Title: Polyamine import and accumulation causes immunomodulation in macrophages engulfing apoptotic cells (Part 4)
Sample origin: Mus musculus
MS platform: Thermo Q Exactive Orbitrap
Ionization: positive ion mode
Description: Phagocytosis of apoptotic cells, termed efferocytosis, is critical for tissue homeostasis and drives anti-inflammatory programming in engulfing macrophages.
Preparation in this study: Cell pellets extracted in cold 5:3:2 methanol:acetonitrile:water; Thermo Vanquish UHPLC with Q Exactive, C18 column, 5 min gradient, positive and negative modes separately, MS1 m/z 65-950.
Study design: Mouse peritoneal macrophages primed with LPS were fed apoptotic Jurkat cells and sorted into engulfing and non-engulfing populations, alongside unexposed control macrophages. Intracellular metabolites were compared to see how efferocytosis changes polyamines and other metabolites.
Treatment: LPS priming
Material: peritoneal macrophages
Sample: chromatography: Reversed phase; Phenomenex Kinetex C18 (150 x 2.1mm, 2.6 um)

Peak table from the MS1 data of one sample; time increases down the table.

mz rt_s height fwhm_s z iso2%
160.087 199 2.1e4 4 - -
68.050 200 1.0e6 8 1 -
112.051 200 8.4e5 7 - -
96.056 200 7.0e5 32 - -
94.053 200 4.1e5 55 - -
87.092 200 2.9e5 12 - -
142.061 200 2.4e5 52 - -
97.040 200 1.9e5 50 - -
79.030 200 9.7e4 14 - -
153.113 200 8.7e4 8 - -
126.079 200 7.0e4 4 - -
86.037 200 6.4e4 3 - -
850.248 200 4.9e4 5 - -
114.043 200 4.5e4 3 - -
130.097 200 3.8e4 6 - -
855.203 200 3.2e4 5 - -
106.050 200 2.3e4 6 - -
115.087 200 1.6e5 30 - -
184.071 200 4.2e4 5 - -
144.113 200 3.4e4 13 - -
103.087 200 3.1e4 3 - -
147.983 200 2.6e4 7 - -
73.065 200 2.2e4 4 - -
129.029 201 2.1e4 12 - -
198.862 201 8.5e4 20 - -
852.246 201 4.3e4 5 - -
254.823 201 3.6e4 10 - -
105.954 201 3.0e4 8 - -
139.123 201 2.6e4 29 - -
155.064 201 2.2e4 2 - -
594.493 201 5.1e5 3 1 10
851.248 201 3.6e4 8 - -
197.066 202 3.8e4 20 - -
121.059 202 3.0e4 6 - -
203.933 202 2.8e4 3 - -
857.201 202 2.2e4 5 - -
157.080 202 2.0e4 5 - -
124.083 202 1.1e5 3 - -
599.447 202 6.4e4 3 1 -
168.113 202 3.0e4 19 - -
